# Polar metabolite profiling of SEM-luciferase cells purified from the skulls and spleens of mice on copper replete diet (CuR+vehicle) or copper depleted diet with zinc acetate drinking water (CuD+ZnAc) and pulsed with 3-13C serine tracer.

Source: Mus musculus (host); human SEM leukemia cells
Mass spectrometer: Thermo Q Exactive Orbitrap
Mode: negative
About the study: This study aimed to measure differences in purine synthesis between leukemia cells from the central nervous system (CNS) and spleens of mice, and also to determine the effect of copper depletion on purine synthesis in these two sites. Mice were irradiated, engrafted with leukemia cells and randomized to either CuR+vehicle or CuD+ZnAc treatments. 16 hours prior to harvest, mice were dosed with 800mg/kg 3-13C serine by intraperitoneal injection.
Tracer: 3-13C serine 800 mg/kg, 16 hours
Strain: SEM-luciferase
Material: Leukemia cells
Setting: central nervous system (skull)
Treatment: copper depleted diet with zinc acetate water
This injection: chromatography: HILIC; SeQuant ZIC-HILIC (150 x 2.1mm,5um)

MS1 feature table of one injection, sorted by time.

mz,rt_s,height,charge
335.009,935,2.3e5,-
175.017,935,1.3e5,-
125.900,936,1.6e5,-
382.967,938,6.8e5,-
184.992,938,3.7e5,-
154.051,938,1.2e5,-
141.002,939,1.1e6,1
112.988,940,4.5e5,-
231.993,940,1.3e5,-
271.988,942,1.0e6,1
197.997,942,1.1e5,-
135.030,943,4.1e6,-
134.048,943,2.1e6,-
225.005,943,3.0e5,-
444.967,946,1.2e5,-
197.980,946,1.2e5,-
129.020,947,3.3e6,-
96.970,947,1.5e6,-
288.951,947,2.0e5,-
125.900,947,1.8e5,-
197.978,947,1.6e5,-
94.983,947,1.4e5,-
395.950,947,1.1e5,-
101.025,948,2.5e6,-
89.025,948,9.6e5,-
127.004,952,1.1e6,-
80.965,953,1.5e6,-
129.020,954,3.4e6,-
779.964,955,1.4e5,-
127.004,956,1.1e6,-
396.972,959,1.5e5,-
135.030,960,3.8e6,-
389.477,960,2.7e5,-
125.900,961,1.7e5,-
363.978,966,3.4e6,1
105.020,966,1.1e6,1
127.004,966,1.1e6,-
112.988,966,4.8e5,-
175.033,966,1.2e5,-
96.970,967,1.5e6,-
197.980,968,1.3e5,-
129.020,969,2.9e6,-
175.018,969,1.2e5,-
353.976,970,2.3e5,-
309.986,970,1.1e5,-
125.900,972,1.3e5,-
127.004,973,1.1e6,-
112.988,973,3.3e5,-
231.975,973,1.7e5,-
381.989,978,2.0e5,-
405.033,978,1.1e5,-
129.020,979,3.1e6,-
175.018,979,1.2e5,-
261.967,980,3.4e5,-
134.048,983,2.0e6,-
208.935,983,1.6e5,-
129.020,985,3.0e6,-
80.965,985,1.5e6,-
406.904,985,1.4e5,-
123.999,986,1.5e6,-
258.922,986,1.9e5,-
125.901,986,1.8e5,-
197.978,987,1.4e5,-
112.988,988,3.8e5,-
135.030,989,4.1e6,-
129.020,989,3.2e6,-
101.025,989,2.7e6,-
111.009,989,1.6e6,-
127.004,989,1.2e6,-
89.025,989,1.0e6,-
110.025,989,8.8e5,1
101.025,999,2.2e6,-
80.965,999,1.6e6,-
112.988,999,4.1e5,-
235.954,999,3.0e5,-
328.926,999,2.2e5,-
297.884,1000,2.6e5,-
125.900,1000,2.0e5,-
313.932,1002,2.4e5,-
135.030,1005,3.8e6,-
101.025,1005,2.1e6,-
401.961,1009,1.2e5,-
132.868,1013,2.5e5,-
125.900,1013,2.2e5,-
134.865,1013,1.6e5,-
129.020,1019,2.7e6,-
125.900,1022,2.3e5,-
197.997,1022,1.1e5,-
112.988,1027,3.6e5,-
96.970,1028,1.3e6,-
135.030,1029,3.9e6,-
123.999,1029,1.3e6,-
100.986,1029,1.2e6,-
129.020,1031,2.9e6,-
101.025,1031,2.3e6,-
80.965,1031,1.4e6,-
127.004,1031,1.1e6,-
100.986,1038,1.3e6,-
101.025,1043,2.1e6,-
80.965,1043,1.5e6,-
100.986,1045,1.5e6,-
